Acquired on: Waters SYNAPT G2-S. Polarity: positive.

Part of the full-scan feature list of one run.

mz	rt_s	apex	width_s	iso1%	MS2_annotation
273.167	202	2.2e3	16	-
140.069	202	2.2e3	32	19
473.198	202	1.8e3	32	-
250.111	202	1.7e3	13	-
221.078	205	4.9e3	16	-
429.185	205	4.0e3	20	30
469.177	205	3.0e3	20	-
237.044	205	2.5e3	23	-
409.146	205	2.5e3	20	-
135.081	205	2.4e3	16	-
293.136	205	2.2e3	32	-
447.197	205	2.2e3	31	-
448.251	205	1.9e3	16	-
209.078	205	1.9e3	28	-
225.043	205	1.9e3	28	-
203.109	205	1.6e3	25	-
269.136	205	1.6e3	13	-
346.222	210	2.3e4	20	-
462.232	210	8.3e3	20	25
345.152	210	5.2e3	23	-
375.137	213	4.2e4	25	22
332.243	213	1.0e4	20	-
130.050	213	6.6e3	16	-
129.067	213	3.4e3	20	-
367.135	213	2.7e3	16	-
407.130	213	2.2e3	43	-
170.060	217	7.0e4	12	-
385.146	217	1.3e4	15	22
284.185	217	3.7e3	15	-
115.055	217	3.0e3	20	-
401.112	217	2.8e3	28	-
316.211	217	1.8e3	15	-
344.243	222	1.5e4	20	-
483.146	222	1.3e4	16	18
302.196	222	9.1e3	16	-
267.121	222	7.7e3	16	-
304.158	222	7.4e3	16	-
130.065	222	4.6e3	20	-
209.116	222	2.7e3	16	-
307.115	222	2.0e3	16	-
342.227	222	1.9e3	21	-
249.112	222	1.8e3	28	-
383.131	225	1.1e4	12	-
207.101	225	3.0e3	25	11
274.201	225	1.7e3	28	-
241.068	230	6.9e3	16	-
233.117	230	4.5e3	21	-
425.143	230	3.9e3	21	20
465.107	230	2.2e3	28	-
131.050	230	1.9e3	23	-
137.060	230	1.8e3	28	-
263.089	230	1.7e3	16	-
185.115	233	1.2e4	13	-
251.126	233	1.6e3	20	-
273.076	238	1.4e4	23	-
199.180	238	3.9e3	15	-
421.146	238	2.7e3	20	-
265.104	245	6.2e3	15	16
227.059	245	3.0e3	23	-
471.182	245	2.1e3	20	-
197.081	250	1.8e4	21	-
397.146	253	1.5e3	31	-
130.066	258	2.6e4	28	-
409.146	258	2.9e3	16	-
303.170	258	1.9e3	44	-
293.146	261	7.2e5	16	12
369.151	261	3.5e5	12	14
271.165	261	3.2e5	16	12
130.050	261	6.0e4	16	5
254.138	261	3.9e4	16	-
311.148	261	3.4e4	12	-
147.077	261	3.1e4	20	-
129.066	261	2.9e4	20	-
125.096	261	2.1e4	16	-
135.117	261	9.9e3	12	-
265.143	261	9.6e3	15	-
253.154	261	8.8e3	20	-
315.128	261	7.9e3	25	-
107.086	261	7.2e3	12	-
391.133	261	7.1e3	16	-
276.120	261	7.0e3	16	-
184.057	261	6.6e3	12	-
193.121	261	5.9e3	12	-
328.211	261	5.7e3	16	-
247.133	261	5.3e3	16	-
283.153	261	4.4e3	25	-
153.127	261	4.3e3	16	-
275.127	261	4.2e3	31	-
267.120	261	3.8e3	16	-
265.122	261	3.4e3	13	-
431.121	261	3.0e3	16	-
455.182	261	2.0e3	16	-
172.976	261	1.8e3	28	-
118.065	261	1.7e3	16	-
231.138	261	1.7e3	16	-
164.065	261	1.6e3	16	-
385.146	261	1.5e3	13	-
429.172	266	5.5e4	12	-	C18H30NaO10+
371.166	266	7.1e3	20	-
445.143	266	6.8e3	23	-
149.133	266	5.0e3	23	-
223.073	266	4.5e3	23	-
195.138	266	2.8e3	23	-
177.127	266	1.7e3	15	-
221.077	266	1.7e3	23	-
469.203	266	1.6e3	16	-
435.126	266	1.5e3	31	-
235.132	269	1.7e3	20	-
147.117	269	1.6e3	20	-
203.110	273	7.7e3	23	-
193.062	278	8.7e3	8	-
293.137	278	7.5e3	16	-
333.130	278	3.9e3	15	-
431.121	278	3.0e3	20	-
291.120	278	2.0e3	16	-
147.081	278	1.8e3	16	-
356.094	281	8.5e3	12	-
178.032	281	6.2e3	12	13
150.038	281	2.9e3	12	-
286.201	281	2.2e3	44	-
229.141	281	1.8e3	43	-
328.212	286	6.6e3	16	-
163.075	286	1.9e3	13	-
121.065	289	2.2e3	16	-
137.988	294	3.1e3	205	-
165.091	294	1.8e3	24	-
303.086	297	3.6e4	12	15
267.120	297	3.2e4	15	13
330.227	297	2.9e4	12	17
501.099	297	9.5e3	12	-
209.117	297	4.2e3	16	-
283.085	297	2.9e3	23	-
325.068	297	2.8e3	20	-
298.049	297	1.8e3	12	-
247.133	297	1.8e3	16	-
191.107	297	1.8e3	20	-
149.096	297	1.6e3	16	-
297.167	301	2.4e3	20	-
195.912	309	3.5e3	95	-
113.964	309	3.0e3	205	-
190.933	309	2.4e3	67	-
233.078	314	2.7e3	23	-
286.201	317	1.5e6	16	14
227.128	317	4.6e4	20	13
308.183	317	8.0e3	16	-
249.109	317	7.3e3	20	-
125.097	317	1.9e3	15	-
572.118	322	4.6e4	12	-
345.126	322	1.1e4	15	-
223.094	322	1.9e3	15	-
463.156	325	3.0e4	12	-
363.104	325	1.7e4	15	-
151.076	325	1.3e4	15	-
330.227	325	1.1e4	20	-
247.133	325	5.6e3	20	-
265.143	325	2.9e3	33	-
407.131	325	1.9e3	20	-
199.022	325	1.9e3	24	-
497.141	329	1.1e4	12	-
281.117	329	8.3e3	12	-
171.064	329	3.7e3	20	-
133.065	329	3.0e3	15	-
374.253	337	5.8e3	16	-
276.160	341	2.4e3	41	-
286.201	345	4.3e4	13	16
125.096	345	3.2e3	16	-
130.050	345	2.9e3	20	-
429.165	345	2.3e3	20	-
247.097	345	2.1e3	16	-
454.206	350	1.1e5	20	-	C22H32NO9+
417.147	350	7.8e3	12	-
369.152	350	4.0e3	28	-
331.226	353	2.6e4	37	23	C21H31O3+
465.193	353	1.2e4	33	-
330.227	357	3.3e4	20	-
288.217	357	2.4e4	20	-
469.203	357	1.1e4	25	-
411.162	357	1.0e4	15	22
178.032	357	7.9e3	24	-
450.175	357	7.1e3	20	-
341.120	357	6.9e3	15	-
229.142	357	2.6e3	29	-
298.201	357	2.5e3	20	-
229.122	357	2.2e3	28	-
177.128	357	2.1e3	15	-
435.198	361	1.3e4	25	-
567.272	361	6.5e3	20	-
407.163	361	5.2e3	20	-
201.164	361	5.1e3	17	-
435.162	361	4.8e3	17	-
201.127	361	3.8e3	20	-
451.191	361	3.7e3	25	-
219.174	361	2.8e3	20	-
499.214	361	2.5e3	24	-
329.102	361	2.3e3	29	-
229.086	365	3.5e5	20	-
313.220	365	3.3e5	20	-
253.143	365	3.6e4	17	-
275.125	365	1.1e4	24	-
123.117	365	8.3e3	29	-
385.146	365	7.2e3	22	-
308.185	365	6.7e3	17	-
560.306	365	6.6e3	22	-
455.187	365	5.8e3	17	21
501.229	365	4.6e3	29	-
151.112	365	4.1e3	34	-
316.194	365	1.7e3	25	-
310.201	370	1.9e6	17	16
251.128	370	4.6e4	17	14
273.109	370	1.7e4	17	-
332.183	370	1.4e4	20	-
291.119	370	1.1e4	22	-
402.285	370	8.3e3	20	-
413.177	370	6.2e3	17	-
149.096	370	6.0e3	24	-
121.101	370	5.9e3	29	-
131.086	370	5.3e3	17	-
215.107	370	2.1e3	17	-
300.217	373	3.8e5	17	17
565.260	373	4.5e4	17	29
457.203	373	4.4e4	25	-
241.143	373	1.3e4	16	-
652.004	373	9.7e3	37	-
525.268	373	7.5e3	20	-
205.159	373	4.4e3	17	-
507.257	373	4.1e3	25	-
263.125	373	3.8e3	24	-
139.112	373	3.6e3	20	-
297.167	373	3.0e3	20	-
322.199	373	2.6e3	32	-
219.138	373	2.5e3	17	-
105.070	373	2.3e3	57	-
283.205	373	2.3e3	25	-
187.149	373	2.0e3	17	-
347.221	378	4.7e4	20	-
288.159	378	2.7e4	16	21
398.253	378	2.5e4	29	-
285.181	378	7.0e3	16	-
409.146	378	4.6e3	20	-
269.190	378	2.9e3	41	-
299.200	378	2.9e3	20	-
109.102	378	2.7e3	37	-
133.102	378	2.7e3	46	-
491.267	378	2.5e3	24	-
165.091	378	2.5e3	32	-
201.054	378	1.9e3	32	-
397.183	378	1.8e3	34	-
358.258	382	3.6e4	17	20
367.136	382	2.8e4	16	-
412.283	382	1.0e4	12	-
271.205	382	6.4e3	24	-
253.195	382	6.2e3	20	-
235.132	382	3.3e3	20	-
383.106	382	3.1e3	12	-
354.227	382	2.5e3	42	-
169.122	382	2.2e3	29	-
451.157	382	2.1e3	34	-
167.107	382	1.8e3	25	-
249.185	382	1.8e3	57	-
171.117	382	1.6e3	71	-
178.032	385	1.3e5	12	9
150.038	385	6.5e4	20	-
310.089	385	2.0e4	24	-
476.191	385	6.7e3	36	-
204.087	385	3.7e3	41	-
354.100	390	6.5e4	16	-	C16H20NO6S+
649.987	390	6.3e4	20	-
274.143	390	2.9e4	17	-
413.178	390	2.0e4	17	18
435.197	390	1.7e4	17	-
296.125	390	1.4e4	20	-
453.208	390	1.1e4	17	-
237.148	390	8.7e3	17	-
201.164	390	8.5e3	17	-
309.111	390	7.4e3	20	-
199.021	390	7.1e3	32	-
453.172	390	6.3e3	13	-
233.117	390	4.0e3	20	-
437.178	390	3.8e3	20	-
191.106	390	3.7e3	29	-
411.234	390	2.9e3	12	-
549.265	390	2.8e3	29	-
145.102	390	2.7e3	45	-
159.117	390	2.4e3	74	-
172.976	390	2.3e3	46	-
377.194	390	2.2e3	20	-
187.113	390	2.1e3	24	-
249.110	390	1.8e3	20	-
239.163	390	1.7e3	49	-
323.183	390	1.6e3	54	-
173.096	390	1.6e3	49	-
231.141	394	2.3e4	32	-
356.243	394	2.3e4	22	21
365.120	394	1.8e4	25	-
414.299	394	1.5e4	17	-
265.141	394	9.7e3	17	-
529.260	394	8.7e3	20	-
135.117	394	8.5e3	17	-
439.193	394	7.5e3	34	31
400.269	394	6.8e3	13	-
135.081	394	4.2e3	17	-
300.158	394	4.0e3	32	-
255.211	394	3.4e3	17	-
391.208	394	3.1e3	24	-
293.174	394	3.1e3	34	-
163.076	394	3.0e3	24	-
189.090	394	2.8e3	46	-
247.169	394	2.7e3	20	-
107.086	394	2.6e3	17	-
277.216	394	2.1e3	17	-
481.203	394	1.8e3	29	-
221.154	394	1.8e3	61	-
245.153	394	1.7e3	25	-
118.065	394	1.6e3	66	-
287.200	394	1.5e3	29	-
312.217	399	3.1e5	17	16
253.143	399	9.9e3	22	-
275.126	399	4.8e3	29	-
203.179	399	1.7e3	20	-
314.232	402	4.2e5	12	15
204.087	402	2.5e4	17	-
138.055	402	2.4e4	29	-
295.151	402	1.7e4	20	-
255.159	402	1.5e4	17	-
279.158	402	6.6e3	17	-
353.193	402	6.2e3	12	-
535.249	402	2.8e3	20	-
267.122	402	1.9e3	20	-
147.117	402	1.8e3	29	-
149.133	402	1.7e3	37	-
193.122	402	1.6e3	54	-
633.992	407	4.1e4	16	-
355.263	407	2.0e4	16	27
589.297	407	2.0e4	16	-
391.135	407	1.1e4	16	-
373.273	407	1.0e4	32	-
451.194	407	9.5e3	29	-
277.141	407	3.7e3	32	-
533.271	407	3.6e3	29	-
235.169	407	3.4e3	24	-
321.169	407	2.8e3	41	-
217.159	407	1.5e3	37	-
358.258	411	3.8e5	12	18
453.173	411	5.1e4	17	-
237.149	411	4.8e4	17	-
257.157	411	3.1e4	20	-
357.278	411	1.1e4	24	36
591.313	411	1.0e4	16	-
518.294	411	5.8e3	12	-
321.167	411	4.7e3	33	-
195.138	411	3.9e3	20	-
435.198	411	3.6e3	20	-
485.234	411	3.1e3	29	-
144.991	411	2.6e3	25	-
183.119	411	2.5e3	24	-
413.266	411	2.5e3	97	-
217.032	411	2.4e3	29	-
509.234	411	1.8e3	25	-
483.219	411	1.6e3	49	-
347.183	411	1.6e3	25	-
349.198	411	1.6e3	49	-
179.143	414	1.3e4	15	-
137.133	414	1.0e4	12	-
161.133	414	9.8e3	12	-
317.210	414	3.1e3	29	-
119.086	414	2.7e3	41	-
537.264	414	1.6e3	20	-
415.192	414	1.5e3	29	-
209.117	419	1.3e5	13	-
347.089	419	3.5e4	17	-
441.208	419	3.2e4	17	20
179.034	419	2.7e4	17	-
251.128	419	1.2e4	13	-
291.120	419	1.2e4	20	-
369.152	419	7.0e3	24	-
261.110	419	5.3e3	20	-
265.178	419	5.0e3	17	-
189.164	419	4.8e3	17	-
223.133	419	4.1e3	20	-
207.174	419	3.7e3	20	-
511.250	419	3.1e3	20	-
213.146	419	2.7e3	29	-
300.199	419	2.2e3	29	-
147.080	419	1.6e3	74	-
409.149	423	1.4e4	13	-
328.248	423	1.3e4	13	-
341.248	423	9.2e3	17	-
255.210	423	8.9e3	13	-
413.178	423	8.9e3	13	-
393.151	423	8.7e3	13	-
437.214	423	6.4e3	17	19
340.248	423	4.5e3	17	-
489.244	423	4.3e3	24	-
136.022	423	3.4e3	29	-
273.221	423	3.3e3	21	-
414.300	427	3.3e4	25	29
631.343	427	4.1e3	12	-
163.148	427	3.0e3	17	-
330.263	431	4.2e3	13	-
467.223	431	3.6e3	16	-
